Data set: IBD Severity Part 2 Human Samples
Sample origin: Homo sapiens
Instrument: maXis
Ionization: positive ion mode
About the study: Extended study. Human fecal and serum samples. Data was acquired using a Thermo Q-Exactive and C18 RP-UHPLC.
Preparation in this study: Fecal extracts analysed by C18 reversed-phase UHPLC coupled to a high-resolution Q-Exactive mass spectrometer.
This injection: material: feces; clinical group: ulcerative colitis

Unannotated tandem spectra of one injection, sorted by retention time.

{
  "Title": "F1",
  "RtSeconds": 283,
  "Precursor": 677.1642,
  "Mz": [221.139, 188.103, 177.112, 166.089, 155.099, 146.093, 144.076, 133.087, 131.070, 124.080, 102.068, 89.059, 87.045, 80.053],
  "int": [255, 200, 1000, 152, 319, 340, 189, 854, 127, 402, 224, 531, 137, 139]
}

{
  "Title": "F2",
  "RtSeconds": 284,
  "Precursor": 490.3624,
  "Mz": [443.311, 412.323, 383.296, 274.226, 273.222, 256.214, 255.210, 207.056, 166.092, 161.133, 149.097, 147.082, 135.081, 107.086],
  "int": [195, 470, 133, 188, 1000, 191, 380, 119, 156, 469, 150, 159, 505, 162]
}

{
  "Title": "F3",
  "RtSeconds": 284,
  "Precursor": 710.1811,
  "Mz": [309.189, 221.140, 210.118, 199.125, 177.112, 166.090, 155.099, 146.094, 144.076, 133.086, 124.080, 102.067, 89.060, 87.044],
  "int": [118, 370, 120, 145, 554, 241, 149, 123, 179, 1000, 391, 258, 397, 163]
}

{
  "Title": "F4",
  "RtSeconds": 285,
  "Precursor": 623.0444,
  "Mz": [558.016, 541.008, 540.005, 477.988, 475.990, 457.986, 455.990, 415.973, 413.978, 393.969, 351.960, 331.953, 289.944, 133.085],
  "int": [414, 149, 1000, 406, 145, 80, 203, 161, 126, 177, 80, 91, 72, 76]
}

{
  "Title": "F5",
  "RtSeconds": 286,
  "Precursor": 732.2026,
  "Mz": [243.148, 221.137, 199.125, 188.106, 178.113, 177.114, 155.099, 146.094, 144.076, 133.086, 131.069, 124.081, 102.067, 89.060],
  "int": [128, 285, 275, 157, 127, 727, 193, 180, 144, 1000, 128, 292, 252, 359]
}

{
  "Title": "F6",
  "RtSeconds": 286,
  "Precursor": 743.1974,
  "Mz": [265.160, 221.138, 199.125, 188.102, 177.112, 166.089, 155.101, 146.093, 144.074, 133.085, 124.080, 102.068, 89.061, 87.043],
  "int": [154, 439, 211, 186, 720, 177, 240, 252, 214, 1000, 174, 289, 602, 172]
}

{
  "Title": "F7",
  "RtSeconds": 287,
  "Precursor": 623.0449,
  "Mz": [221.139, 210.117, 188.103, 177.112, 168.108, 166.091, 155.099, 146.094, 144.077, 133.086, 124.081, 102.067, 89.060, 80.055],
  "int": [181, 119, 153, 591, 116, 292, 215, 262, 290, 1000, 343, 328, 682, 126]
}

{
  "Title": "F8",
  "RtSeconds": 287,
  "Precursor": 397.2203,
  "Mz": [274.135, 273.132, 272.128, 257.106, 254.118, 227.123, 226.122, 213.115, 212.108, 200.109, 199.096, 166.089, 138.092, 107.049],
  "int": [16, 102, 1000, 112, 56, 14, 39, 20, 63, 32, 16, 28, 17, 22]
}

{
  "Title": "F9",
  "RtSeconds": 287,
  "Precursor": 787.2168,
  "Mz": [243.153, 221.139, 199.124, 190.118, 188.104, 177.112, 175.093, 155.098, 146.093, 144.078, 133.086, 124.082, 113.059, 89.060],
  "int": [177, 272, 197, 178, 168, 974, 145, 404, 387, 204, 1000, 353, 173, 490]
}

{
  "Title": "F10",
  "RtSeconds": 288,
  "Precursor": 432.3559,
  "Mz": [430.328, 416.341, 415.338, 414.336, 396.320, 328.082, 274.227, 273.220, 161.132, 124.110, 113.078, 112.075, 100.074, 84.080],
  "int": [42, 41, 258, 1000, 35, 35, 34, 129, 52, 61, 33, 439, 33, 81]
}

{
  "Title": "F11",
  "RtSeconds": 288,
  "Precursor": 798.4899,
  "Mz": [221.140, 219.122, 199.125, 188.104, 177.112, 168.107, 166.090, 155.098, 146.092, 133.085, 124.079, 117.090, 102.067, 89.059],
  "int": [431, 166, 345, 245, 801, 331, 203, 188, 266, 1000, 155, 249, 153, 256]
}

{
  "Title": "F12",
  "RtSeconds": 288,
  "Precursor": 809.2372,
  "Mz": [309.192, 232.129, 221.139, 199.125, 190.119, 177.112, 168.109, 155.100, 146.092, 133.086, 124.080, 117.091, 113.061, 89.059],
  "int": [168, 178, 398, 214, 206, 869, 216, 387, 227, 1000, 236, 187, 185, 628]
}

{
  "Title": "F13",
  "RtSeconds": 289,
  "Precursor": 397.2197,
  "Mz": [273.130, 272.128, 257.105, 256.879, 254.118, 239.095, 227.121, 226.123, 213.113, 212.104, 200.107, 199.097, 167.087, 107.050],
  "int": [129, 1000, 109, 10, 38, 23, 11, 16, 14, 59, 15, 46, 13, 13]
}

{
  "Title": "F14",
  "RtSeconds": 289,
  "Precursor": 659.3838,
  "Mz": [221.138, 188.102, 177.112, 166.090, 155.099, 146.094, 144.077, 133.085, 124.080, 102.068, 89.060, 87.044, 80.054, 73.028],
  "int": [140, 132, 549, 221, 101, 270, 285, 1000, 469, 364, 846, 137, 229, 226]
}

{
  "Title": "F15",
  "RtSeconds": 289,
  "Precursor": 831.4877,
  "Mz": [265.167, 221.138, 212.130, 199.125, 188.103, 177.112, 168.106, 166.088, 155.100, 146.094, 133.086, 124.081, 102.068, 89.060],
  "int": [214, 411, 119, 203, 106, 576, 130, 130, 171, 197, 1000, 125, 151, 250]
}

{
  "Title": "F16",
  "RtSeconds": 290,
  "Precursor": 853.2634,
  "Mz": [265.161, 243.149, 232.130, 221.139, 219.126, 212.131, 199.123, 177.112, 168.106, 155.100, 133.086, 117.089, 89.060, 87.047],
  "int": [168, 198, 124, 318, 153, 156, 210, 855, 130, 241, 1000, 154, 311, 123]
}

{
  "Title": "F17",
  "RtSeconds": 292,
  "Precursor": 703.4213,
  "Mz": [644.009, 221.138, 210.117, 199.128, 188.103, 177.113, 166.090, 155.100, 146.094, 144.077, 133.086, 124.081, 102.068, 89.059],
  "int": [156, 240, 148, 156, 169, 686, 203, 283, 362, 185, 1000, 283, 367, 597]
}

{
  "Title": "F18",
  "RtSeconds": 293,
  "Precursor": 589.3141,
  "Mz": [466.232, 465.227, 464.218, 421.234, 406.214, 348.208, 177.112, 133.086, 124.081, 102.067, 89.059, 87.044, 80.055, 73.028],
  "int": [339, 769, 791, 186, 215, 246, 528, 667, 392, 541, 1000, 281, 179, 246]
}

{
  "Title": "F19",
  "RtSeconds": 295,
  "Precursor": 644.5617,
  "Mz": [232.129, 221.138, 190.119, 188.103, 177.112, 168.107, 166.090, 155.099, 146.094, 144.078, 133.086, 124.080, 102.068, 89.060],
  "int": [158, 227, 150, 195, 701, 161, 175, 218, 294, 219, 1000, 605, 507, 646]
}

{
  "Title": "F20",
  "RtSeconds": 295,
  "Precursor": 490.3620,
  "Mz": [472.336, 431.336, 430.334, 413.325, 412.323, 384.304, 383.291, 274.227, 273.222, 255.212, 161.133, 149.131, 121.065, 107.086],
  "int": [150, 247, 1000, 180, 365, 97, 315, 180, 727, 182, 382, 97, 95, 73]
}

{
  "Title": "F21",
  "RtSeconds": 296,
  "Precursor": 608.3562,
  "Mz": [254.141, 221.143, 199.124, 188.104, 177.112, 166.091, 155.097, 146.093, 144.077, 133.086, 124.080, 102.068, 89.060, 80.054],
  "int": [142, 166, 135, 281, 513, 316, 165, 413, 342, 1000, 306, 294, 510, 187]
}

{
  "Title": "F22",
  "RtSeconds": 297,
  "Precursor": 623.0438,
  "Mz": [559.023, 558.018, 541.011, 540.006, 477.989, 475.994, 455.988, 415.973, 413.977, 393.970, 331.954, 177.111, 133.086, 89.060],
  "int": [54, 298, 132, 1000, 380, 185, 184, 146, 127, 195, 74, 72, 154, 120]
}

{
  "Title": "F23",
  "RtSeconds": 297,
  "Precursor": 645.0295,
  "Mz": [280.159, 254.142, 221.142, 210.115, 188.102, 177.113, 166.092, 146.094, 144.077, 133.086, 124.077, 102.066, 89.059, 80.056],
  "int": [254, 332, 292, 382, 339, 736, 756, 364, 496, 1000, 397, 312, 793, 267]
}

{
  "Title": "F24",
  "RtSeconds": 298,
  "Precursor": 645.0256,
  "Mz": [645.016, 615.277, 450.204, 227.120, 221.142, 188.103, 177.112, 146.094, 144.074, 133.086, 124.079, 102.068, 89.060, 80.062],
  "int": [555, 217, 171, 157, 157, 153, 472, 228, 319, 1000, 210, 326, 242, 164]
}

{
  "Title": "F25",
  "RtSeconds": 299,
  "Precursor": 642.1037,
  "Mz": [640.225, 639.184, 622.023, 515.059, 188.101, 177.114, 144.076, 133.085, 124.079, 102.068],
  "int": [280, 638, 275, 300, 435, 338, 343, 1000, 889, 792]
}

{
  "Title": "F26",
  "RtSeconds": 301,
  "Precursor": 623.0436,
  "Mz": [559.020, 558.016, 541.009, 540.007, 477.989, 475.993, 457.984, 455.987, 415.970, 413.979, 393.970, 351.959, 331.952, 269.937],
  "int": [58, 297, 111, 1000, 285, 227, 72, 146, 130, 126, 158, 51, 88, 54]
}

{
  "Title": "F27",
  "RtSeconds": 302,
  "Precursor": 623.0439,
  "Mz": [558.018, 541.012, 540.006, 477.989, 475.993, 457.983, 455.988, 415.972, 413.977, 393.971, 351.959, 331.954, 291.936, 289.944],
  "int": [255, 114, 1000, 372, 184, 47, 173, 122, 122, 237, 116, 102, 47, 74]
}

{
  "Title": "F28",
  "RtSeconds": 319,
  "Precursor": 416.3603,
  "Mz": [399.345, 398.340, 274.224, 273.221, 256.215, 255.211, 162.136, 161.133, 159.117, 151.113, 147.118, 126.126, 124.111, 109.100],
  "int": [211, 771, 101, 555, 144, 646, 157, 1000, 136, 88, 127, 190, 157, 92]
}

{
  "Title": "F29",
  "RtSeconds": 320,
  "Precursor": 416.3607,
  "Mz": [399.350, 398.339, 274.229, 273.222, 255.209, 173.135, 163.112, 162.134, 161.132, 159.116, 147.118, 126.128, 114.092, 70.065],
  "int": [200, 615, 121, 762, 728, 92, 96, 122, 1000, 162, 187, 152, 113, 149]
}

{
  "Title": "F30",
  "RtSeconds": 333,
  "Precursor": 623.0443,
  "Mz": [558.019, 541.009, 540.005, 477.992, 475.993, 455.986, 415.970, 413.976, 395.963, 393.971, 373.962, 351.960, 331.955, 291.939],
  "int": [251, 83, 1000, 332, 154, 138, 119, 87, 46, 152, 40, 58, 103, 41]
}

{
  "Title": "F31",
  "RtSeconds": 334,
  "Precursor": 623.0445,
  "Mz": [559.021, 558.016, 541.010, 540.007, 477.988, 475.993, 457.985, 455.987, 415.974, 413.979, 393.969, 353.952, 351.958, 331.953],
  "int": [52, 298, 129, 1000, 369, 215, 81, 158, 115, 113, 136, 45, 93, 62]
}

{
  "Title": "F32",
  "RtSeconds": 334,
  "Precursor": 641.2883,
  "Mz": [602.013, 595.378, 560.744, 560.260, 539.833, 488.739, 479.729, 479.218, 399.074, 345.093, 344.087, 133.089],
  "int": [142, 212, 226, 200, 120, 164, 200, 272, 176, 176, 1000, 126]
}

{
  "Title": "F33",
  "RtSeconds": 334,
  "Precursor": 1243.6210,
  "Mz": [649.212, 597.378, 596.386, 595.386, 487.166, 434.331, 433.330, 416.326, 415.325, 327.109, 326.115, 325.113, 163.059, 145.050],
  "int": [58, 37, 202, 452, 324, 67, 286, 50, 102, 35, 231, 1000, 148, 91]
}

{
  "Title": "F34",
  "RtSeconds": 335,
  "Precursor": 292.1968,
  "Mz": [242.247, 170.152, 135.116, 124.048, 123.044, 118.088, 109.101, 105.033, 93.074, 88.076, 81.071, 69.071],
  "int": [205, 31, 32, 124, 1000, 37, 49, 38, 63, 150, 86, 42]
}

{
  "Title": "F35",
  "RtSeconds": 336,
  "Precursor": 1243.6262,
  "Mz": [650.207, 596.388, 595.383, 488.174, 487.167, 433.335, 415.318, 326.117, 325.112, 289.088, 163.061],
  "int": [47, 174, 359, 78, 357, 468, 94, 166, 1000, 94, 233]
}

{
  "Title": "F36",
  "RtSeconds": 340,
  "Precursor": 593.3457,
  "Mz": [470.258, 468.250, 344.175, 343.164, 304.172, 303.170, 181.106, 180.102],
  "int": [36, 70, 81, 154, 130, 575, 138, 1000]
}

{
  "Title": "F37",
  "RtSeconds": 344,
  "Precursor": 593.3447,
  "Mz": [469.258, 468.250, 345.177, 344.172, 343.166, 304.174, 303.171, 181.104, 180.102, 166.086, 125.081, 124.075, 120.080],
  "int": [23, 53, 25, 89, 118, 71, 528, 102, 1000, 11, 10, 81, 14]
}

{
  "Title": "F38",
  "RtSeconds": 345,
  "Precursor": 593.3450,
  "Mz": [470.272, 469.253, 468.246, 345.179, 344.174, 343.163, 304.173, 303.170, 292.883, 181.105, 180.102, 179.097, 164.073, 124.076],
  "int": [13, 27, 72, 18, 103, 143, 86, 540, 12, 108, 1000, 21, 14, 76]
}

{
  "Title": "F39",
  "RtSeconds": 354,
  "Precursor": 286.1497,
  "Mz": [202.058, 201.055, 173.059, 171.043, 159.045, 151.098, 144.050, 143.049, 135.043, 131.049, 116.057, 115.054, 112.074, 103.054],
  "int": [117, 1000, 133, 383, 90, 86, 94, 462, 521, 143, 141, 812, 90, 72]
}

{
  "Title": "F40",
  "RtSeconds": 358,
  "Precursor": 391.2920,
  "Mz": [355.262, 309.258, 215.181, 213.164, 201.165, 199.148, 159.116, 149.132, 145.102, 133.101, 131.084, 121.102, 105.071, 81.070],
  "int": [385, 1000, 265, 262, 241, 331, 281, 354, 821, 235, 197, 251, 193, 257]
}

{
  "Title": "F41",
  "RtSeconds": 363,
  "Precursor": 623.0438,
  "Mz": [559.018, 558.018, 541.009, 540.007, 477.988, 475.991, 455.987, 415.972, 413.974, 393.973, 353.955, 351.961, 331.954, 125.992],
  "int": [48, 302, 71, 1000, 304, 194, 181, 133, 133, 200, 55, 84, 63, 42]
}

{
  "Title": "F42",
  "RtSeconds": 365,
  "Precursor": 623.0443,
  "Mz": [559.020, 558.021, 541.012, 540.006, 477.989, 475.993, 457.983, 455.987, 415.973, 413.976, 393.969, 351.958, 331.957, 289.943],
  "int": [55, 313, 115, 1000, 367, 231, 61, 196, 97, 108, 184, 74, 59, 51]
}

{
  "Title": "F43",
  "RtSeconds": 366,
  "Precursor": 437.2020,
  "Mz": [303.123, 255.210],
  "int": [1000, 598]
}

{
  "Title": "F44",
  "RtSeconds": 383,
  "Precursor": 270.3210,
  "Mz": [192.910, 187.227, 186.222, 184.205, 176.941, 102.127],
  "int": [41, 120, 1000, 195, 56, 211]
}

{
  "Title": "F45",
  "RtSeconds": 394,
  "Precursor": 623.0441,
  "Mz": [558.017, 541.009, 540.006, 477.989, 475.993, 457.985, 455.988, 415.967, 413.974, 393.972, 353.955, 351.960, 289.941, 287.948],
  "int": [260, 130, 1000, 407, 166, 61, 154, 107, 108, 169, 71, 82, 67, 58]
}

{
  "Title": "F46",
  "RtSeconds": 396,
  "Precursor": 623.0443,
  "Mz": [559.018, 558.019, 541.007, 540.006, 477.991, 475.992, 455.989, 415.974, 413.975, 395.967, 393.969, 353.961, 351.960, 331.953],
  "int": [69, 337, 136, 1000, 446, 221, 211, 144, 147, 90, 216, 85, 109, 67]
}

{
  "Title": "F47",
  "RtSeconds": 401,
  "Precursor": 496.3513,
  "Mz": [478.329, 313.276, 258.111, 185.079, 184.073, 153.096, 124.998, 104.107, 86.096, 71.085],
  "int": [35, 101, 33, 60, 1000, 30, 117, 342, 90, 34]
}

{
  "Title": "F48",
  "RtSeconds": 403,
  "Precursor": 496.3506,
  "Mz": [341.055, 313.287, 274.919, 185.077, 184.073, 183.089, 124.999, 104.107, 86.097],
  "int": [45, 49, 53, 130, 1000, 47, 78, 289, 49]
}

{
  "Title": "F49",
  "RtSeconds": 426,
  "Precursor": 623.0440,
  "Mz": [558.017, 541.010, 540.005, 477.991, 475.992, 457.983, 455.986, 415.975, 413.978, 393.970, 331.954, 289.942, 269.937, 125.991],
  "int": [324, 99, 1000, 419, 182, 57, 176, 115, 120, 234, 72, 52, 61, 69]
}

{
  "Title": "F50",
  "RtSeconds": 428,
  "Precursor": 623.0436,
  "Mz": [558.018, 541.010, 540.005, 477.989, 475.995, 457.986, 455.984, 415.972, 413.974, 393.973, 353.954, 351.960, 331.954, 289.946],
  "int": [374, 67, 1000, 235, 199, 67, 177, 175, 142, 157, 45, 56, 152, 68]
}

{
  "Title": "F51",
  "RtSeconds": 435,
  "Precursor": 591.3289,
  "Mz": [466.271, 303.165, 302.161, 301.154, 299.145, 180.099, 136.917],
  "int": [55, 129, 156, 1000, 59, 162, 55]
}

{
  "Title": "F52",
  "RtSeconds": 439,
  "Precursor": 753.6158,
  "Mz": [361.303, 360.299, 359.294, 342.288, 341.283, 263.203, 249.186, 245.226, 209.151, 195.138, 163.148, 155.104, 149.132, 135.120],
  "int": [59, 108, 1000, 45, 114, 111, 46, 52, 50, 96, 84, 41, 47, 60]
}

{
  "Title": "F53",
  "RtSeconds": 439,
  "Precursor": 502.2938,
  "Mz": [469.280, 453.275, 452.659, 452.278, 451.274, 435.266, 434.266, 433.263, 416.256, 415.250, 398.240, 397.239, 286.209],
  "int": [29, 48, 23, 271, 1000, 108, 146, 752, 215, 644, 100, 269, 24]
}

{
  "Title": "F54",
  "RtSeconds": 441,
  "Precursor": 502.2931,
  "Mz": [453.281, 452.279, 451.272, 434.264, 433.265, 433.206, 416.251, 415.253, 398.239, 397.238, 289.151, 220.929],
  "int": [43, 211, 1000, 301, 604, 42, 57, 352, 61, 191, 43, 33]
}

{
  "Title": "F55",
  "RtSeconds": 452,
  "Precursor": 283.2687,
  "Mz": [163.148, 135.117, 121.101, 111.080, 107.086, 97.103, 97.064, 95.085, 93.070, 91.054, 83.085, 81.070, 79.054, 69.069],
  "int": [156, 208, 522, 229, 708, 213, 639, 420, 1000, 183, 624, 677, 907, 626]
}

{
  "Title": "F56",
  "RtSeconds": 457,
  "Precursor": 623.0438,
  "Mz": [559.023, 558.018, 541.002, 540.006, 478.983, 477.988, 476.000, 457.984, 455.991, 415.972, 413.980, 393.971, 351.956, 331.954],
  "int": [59, 282, 97, 1000, 50, 370, 161, 76, 226, 82, 104, 176, 78, 82]
}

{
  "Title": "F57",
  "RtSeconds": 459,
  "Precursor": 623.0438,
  "Mz": [559.018, 558.016, 541.008, 540.006, 477.988, 475.995, 457.977, 455.987, 415.974, 413.976, 393.971, 353.956, 331.954, 269.934],
  "int": [59, 305, 131, 1000, 400, 203, 96, 176, 127, 114, 232, 75, 138, 65]
}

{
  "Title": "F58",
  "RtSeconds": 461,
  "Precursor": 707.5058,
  "Mz": [366.880, 349.211],
  "int": [1000, 1000]
}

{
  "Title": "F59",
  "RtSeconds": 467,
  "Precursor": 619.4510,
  "Mz": [558.019, 541.008, 540.006, 477.988, 475.994, 457.984, 455.986, 415.974, 413.972, 393.973, 351.961, 331.953, 289.940, 204.974],
  "int": [367, 194, 1000, 379, 234, 99, 196, 131, 88, 194, 89, 59, 59, 65]
}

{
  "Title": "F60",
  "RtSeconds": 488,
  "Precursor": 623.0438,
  "Mz": [558.016, 541.008, 540.006, 478.985, 477.988, 475.994, 457.988, 455.988, 415.974, 413.976, 393.971, 351.959, 331.954, 289.944],
  "int": [282, 115, 1000, 61, 397, 176, 86, 125, 109, 104, 186, 52, 81, 58]
}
